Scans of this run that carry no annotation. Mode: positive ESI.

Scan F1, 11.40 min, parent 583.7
mass/charge | Intensity
50.4 | 22
108.9 | 19
158.7 | 20
199.7 | 19
226.6 | 38
263.9 | 19
264.9 | 21
281.9 | 25
282.8 | 42
283.8 | 20
297.9 | 28
310.8 | 100
311.8 | 27
317.8 | 24
354.6 | 19
513.6 | 20
545.5 | 22
565.7 | 20
580.5 | 19
581.5 | 19
581.7 | 37
583.5 | 19

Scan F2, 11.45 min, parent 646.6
mass/charge | Intensity
77.1 | 34
142.2 | 30
154.9 | 32
226.6 | 27
234.8 | 39
241.6 | 32
254.5 | 30
310.8 | 34
312.0 | 28
315.8 | 27
328.8 | 31
480.4 | 29
500.7 | 34
544.6 | 32
576.6 | 32
582.5 | 32
642.5 | 29
643.6 | 35
644.5 | 28
646.5 | 40
646.6 | 100
646.7 | 44

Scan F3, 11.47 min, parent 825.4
mass/charge | Intensity
149.9 | 45
163.8 | 51
163.9 | 56
207.7 | 52
216.6 | 47
226.6 | 45
264.8 | 94
273.8 | 56
279.8 | 47
291.7 | 55
360.7 | 45
378.6 | 48
387.8 | 56
420.3 | 58
465.6 | 57
476.6 | 67
685.5 | 44
807.4 | 48
822.5 | 45
822.6 | 63
823.6 | 55
825.4 | 100

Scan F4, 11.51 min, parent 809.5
mass/charge | Intensity
113.7 | 26
131.9 | 25
136.9 | 25
149.9 | 26
158.9 | 26
190.4 | 23
226.6 | 89
228.5 | 25
240.4 | 28
256.8 | 32
257.8 | 24
273.8 | 43
362.4 | 25
380.7 | 24
451.7 | 35
566.4 | 23
611.7 | 100
613.7 | 25
629.7 | 92
629.7 | 24
630.6 | 24
806.6 | 24

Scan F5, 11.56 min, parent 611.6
mass/charge | Intensity
158.7 | 13
174.9 | 10
222.8 | 11
232.8 | 14
270.6 | 12
277.9 | 14
280.8 | 10
336.4 | 10
338.7 | 9
405.7 | 10
412.6 | 10
432.7 | 10
452.5 | 10
454.6 | 10
496.1 | 11
541.7 | 10
550.5 | 10
570.6 | 10
608.4 | 13
608.6 | 11
609.8 | 10
611.6 | 100

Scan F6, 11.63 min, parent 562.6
mass/charge | Intensity
50.1 | 19
158.7 | 100
165.8 | 20
210.8 | 19
226.6 | 88
234.8 | 22
236.8 | 19
240.6 | 20
294.7 | 22
368.7 | 21
378.7 | 22
390.7 | 18
430.7 | 18
471.8 | 19
500.6 | 20
502.6 | 18
531.6 | 23
558.6 | 21
560.5 | 35
560.6 | 18
560.7 | 18
562.5 | 66

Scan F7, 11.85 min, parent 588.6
mass/charge | Intensity
110.7 | 25
134.8 | 32
146.2 | 28
236.7 | 28
304.8 | 32
314.7 | 44
347.7 | 26
417.5 | 30
419.7 | 25
445.6 | 28
455.1 | 25
476.7 | 26
517.6 | 25
568.5 | 27
584.6 | 31
585.7 | 48
586.6 | 37
586.6 | 60
586.7 | 30
588.5 | 28
588.6 | 100
588.7 | 28

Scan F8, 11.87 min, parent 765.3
mass/charge | Intensity
65.9 | 13
80.5 | 13
134.7 | 16
158.7 | 12
183.8 | 23
184.8 | 13
201.7 | 14
216.6 | 14
226.6 | 30
362.4 | 25
420.3 | 17
461.7 | 13
473.6 | 13
602.7 | 13
761.5 | 50
761.5 | 35
762.4 | 18
762.5 | 45
763.4 | 15
765.2 | 17
765.3 | 100
765.4 | 12

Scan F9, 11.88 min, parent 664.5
mass/charge | Intensity
122.9 | 17
159.7 | 19
226.6 | 18
238.6 | 23
328.8 | 16
354.5 | 18
360.8 | 19
380.7 | 19
383.8 | 16
433.6 | 16
436.5 | 18
446.6 | 16
466.8 | 18
508.0 | 27
528.7 | 17
660.5 | 26
661.6 | 32
662.5 | 19
664.3 | 19
664.4 | 17
664.5 | 17
664.5 | 100

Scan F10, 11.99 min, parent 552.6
mass/charge | Intensity
143.7 | 18
164.9 | 18
181.8 | 21
204.9 | 18
232.6 | 17
267.9 | 19
278.7 | 18
280.6 | 18
285.9 | 23
362.4 | 18
368.7 | 18
433.1 | 19
444.5 | 18
480.5 | 17
488.6 | 18
518.1 | 19
534.5 | 18
548.5 | 31
549.0 | 20
549.8 | 21
552.5 | 21
552.6 | 100

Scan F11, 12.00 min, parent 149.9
mass/charge | Intensity
54.6 | 28
68.7 | 35
90.2 | 29
114.9 | 35
118.9 | 30
118.9 | 26
119.9 | 64
120.9 | 32
132.9 | 61
133.9 | 28
133.9 | 45
134.1 | 6
134.9 | 100

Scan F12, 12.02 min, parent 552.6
mass/charge | Intensity
124.9 | 24
158.7 | 22
163.8 | 19
175.8 | 21
216.6 | 20
223.9 | 30
237.8 | 29
239.9 | 20
252.8 | 22
266.8 | 23
290.8 | 21
334.7 | 22
372.8 | 27
376.6 | 21
402.7 | 20
488.6 | 21
511.7 | 24
549.8 | 20
550.5 | 49
550.6 | 20
552.6 | 24
552.6 | 100

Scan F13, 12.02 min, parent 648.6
mass/charge | Intensity
96.9 | 26
116.9 | 21
148.8 | 19
156.9 | 22
159.7 | 18
184.5 | 22
188.9 | 21
209.8 | 23
226.6 | 100
262.7 | 18
294.5 | 19
333.8 | 21
366.7 | 18
380.6 | 19
414.7 | 22
417.8 | 22
430.2 | 20
615.8 | 20
645.4 | 19
646.6 | 19
648.5 | 24
648.6 | 93

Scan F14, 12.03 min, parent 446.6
mass/charge | Intensity
97.4 | 21
136.9 | 21
140.9 | 19
150.8 | 19
174.7 | 19
175.8 | 19
220.8 | 19
230.7 | 21
234.8 | 19
261.6 | 24
267.7 | 25
318.7 | 22
319.1 | 22
330.8 | 19
344.7 | 19
359.6 | 20
383.7 | 20
386.7 | 19
443.6 | 24
444.7 | 19
446.6 | 24
446.6 | 100

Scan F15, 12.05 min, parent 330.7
mass/charge | Intensity
69.9 | 34
70.6 | 5
125.2 | 5
160.2 | 6
164.8 | 34
262.7 | 33
272.7 | 24
330.7 | 100
330.9 | 45

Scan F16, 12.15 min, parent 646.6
mass/charge | Intensity
65.8 | 60
151.6 | 38
192.8 | 62
226.6 | 97
241.8 | 33
253.7 | 35
255.9 | 39
258.8 | 42
272.8 | 51
332.8 | 43
340.6 | 34
363.1 | 58
366.4 | 36
528.7 | 36
642.6 | 49
642.7 | 50
643.5 | 38
643.7 | 34
644.5 | 50
644.6 | 41
644.7 | 35
646.6 | 100

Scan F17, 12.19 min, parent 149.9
mass/charge | Intensity
46.3 | 30
52.9 | 27
58.5 | 20
87.7 | 28
90.9 | 25
105.9 | 17
118.9 | 23
119.9 | 21
123.8 | 19
130.8 | 27
131.1 | 11
131.9 | 5
133.1 | 8
133.9 | 20
133.9 | 100
134.9 | 71
145.2 | 12
149.9 | 21

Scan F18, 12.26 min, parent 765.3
mass/charge | Intensity
154.8 | 24
158.7 | 26
183.8 | 27
187.0 | 35
218.6 | 28
226.5 | 29
226.6 | 86
254.8 | 26
349.6 | 25
362.4 | 59
562.7 | 29
566.8 | 25
604.5 | 30
630.5 | 24
707.7 | 24
727.4 | 27
760.5 | 35
762.4 | 43
762.4 | 32
763.5 | 38
763.7 | 24
765.3 | 100

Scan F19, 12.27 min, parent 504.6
mass/charge | Intensity
110.8 | 22
222.8 | 21
236.8 | 20
245.7 | 23
262.8 | 22
276.7 | 18
291.7 | 18
291.8 | 27
300.8 | 19
326.6 | 24
341.7 | 18
370.6 | 22
388.6 | 29
436.6 | 21
448.6 | 21
456.6 | 20
467.4 | 21
501.7 | 42
502.4 | 22
502.5 | 20
504.5 | 25
504.6 | 100

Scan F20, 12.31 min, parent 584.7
mass/charge | Intensity
148.9 | 21
158.7 | 28
174.7 | 16
223.9 | 19
226.6 | 74
229.8 | 19
243.6 | 28
270.6 | 21
282.9 | 19
283.9 | 22
310.6 | 24
379.4 | 21
543.6 | 16
566.6 | 16
580.5 | 19
582.5 | 22
582.6 | 24
582.7 | 66
583.0 | 16
584.6 | 19
584.6 | 20
584.7 | 100

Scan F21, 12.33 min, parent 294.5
mass/charge | Intensity
62.1 | 19
90.8 | 23
101.8 | 18
158.7 | 100
159.7 | 15
199.7 | 18
219.8 | 8
220.8 | 16
225.8 | 13
226.6 | 12
235.8 | 8
245.7 | 18
263.9 | 19
280.8 | 12
292.7 | 12
292.7 | 12
294.7 | 9

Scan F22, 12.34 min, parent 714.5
mass/charge | Intensity
49.5 | 31
124.8 | 31
134.9 | 34
186.8 | 30
226.6 | 31
338.8 | 39
339.8 | 30
384.8 | 30
462.6 | 35
644.7 | 32
646.6 | 90
647.6 | 100
648.4 | 29
709.6 | 31
709.6 | 31
710.1 | 28
710.5 | 38
710.6 | 33
711.6 | 35
711.6 | 31
712.6 | 35
714.5 | 33

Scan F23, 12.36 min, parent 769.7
mass/charge | Intensity
134.8 | 11
158.7 | 13
226.4 | 13
226.6 | 100
294.5 | 17
352.6 | 11
356.6 | 11
362.4 | 76
363.4 | 11
390.8 | 12
430.3 | 55
432.3 | 12
438.5 | 12
495.6 | 12
498.2 | 20
660.9 | 11
737.9 | 16
765.3 | 23
766.5 | 18
766.5 | 15
766.6 | 17
767.6 | 21

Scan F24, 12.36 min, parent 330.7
mass/charge | Intensity
95.7 | 12
95.8 | 9
118.9 | 13
120.8 | 12
143.9 | 29
224.7 | 37
241.0 | 4
262.7 | 29
277.8 | 45
307.1 | 24
313.7 | 8
328.7 | 21
330.7 | 100
330.8 | 25

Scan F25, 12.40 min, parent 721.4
mass/charge | Intensity
79.6 | 17
134.9 | 23
158.7 | 24
168.8 | 15
200.9 | 18
226.6 | 45
240.7 | 16
242.6 | 24
258.9 | 16
261.0 | 19
358.7 | 100
359.7 | 24
362.4 | 18
363.7 | 48
364.8 | 17
572.7 | 17
580.6 | 28
581.6 | 16
583.6 | 17
667.9 | 19
684.4 | 25
721.4 | 23

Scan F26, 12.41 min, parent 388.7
mass/charge | Intensity
136.9 | 38
148.9 | 44
149.0 | 27
163.9 | 30
178.7 | 30
206.8 | 43
214.8 | 38
220.8 | 39
250.8 | 36
254.7 | 44
262.8 | 35
302.7 | 48
308.6 | 25
324.7 | 27
330.7 | 43
340.3 | 31
347.4 | 24
361.1 | 30
386.6 | 33
386.7 | 69
388.7 | 100
388.7 | 37

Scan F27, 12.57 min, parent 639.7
mass/charge | Intensity
63.3 | 29
108.9 | 25
127.8 | 29
173.8 | 29
226.6 | 49
228.6 | 34
268.6 | 32
268.9 | 27
281.9 | 29
282.8 | 27
298.5 | 34
299.8 | 29
301.8 | 34
350.3 | 25
370.6 | 32
383.8 | 32
395.8 | 27
512.7 | 33
530.8 | 27
637.4 | 29
637.6 | 81
639.7 | 100

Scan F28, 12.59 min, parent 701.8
mass/charge | Intensity
130.5 | 10
158.7 | 15
226.5 | 9
226.6 | 100
226.7 | 11
228.6 | 9
229.6 | 9
257.9 | 12
294.5 | 21
335.8 | 9
358.7 | 9
362.4 | 33
363.4 | 15
373.8 | 10
498.2 | 10
547.6 | 11
633.6 | 33
698.4 | 9
698.4 | 13
698.6 | 9
699.0 | 10
699.6 | 13

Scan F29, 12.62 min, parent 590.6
mass/charge | Intensity
226.6 | 11
234.8 | 8
249.7 | 7
311.9 | 6
317.7 | 6
318.8 | 7
322.6 | 8
323.1 | 7
373.8 | 6
379.6 | 6
455.1 | 7
475.4 | 6
488.3 | 7
528.7 | 6
530.4 | 6
542.8 | 8
553.6 | 6
556.0 | 6
586.6 | 18
587.6 | 9
588.6 | 9
590.6 | 100

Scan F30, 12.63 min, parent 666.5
mass/charge | Intensity
158.7 | 29
160.6 | 16
226.6 | 41
282.8 | 12
294.5 | 15
350.7 | 15
362.4 | 16
362.4 | 16
382.8 | 13
495.5 | 13
530.7 | 12
599.7 | 14
653.4 | 16
661.6 | 12
662.5 | 16
663.0 | 18
663.6 | 47
664.5 | 14
664.6 | 25
666.5 | 18
666.5 | 100
666.6 | 33

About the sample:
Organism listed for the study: Bryozoans and Tunicates
MS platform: maXis
Study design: Benthic interaction samples (mostly bryozoans and tunicates) were collected from ARMS plates in Moorea.
Preparation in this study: Extracted with ethyl acetate and methanol; UPLC-MS/MS on a Bruker maXis qTOF.
Method: UPLC-MS/MS qTOF maXis
Setting: ARMS plates, Moorea, Pacific Ocean
Extract: ethyl acetate and methanol
Dataset: Moorea Interactions 2014 UPLC-MS/MS qTOF Maxis
Repository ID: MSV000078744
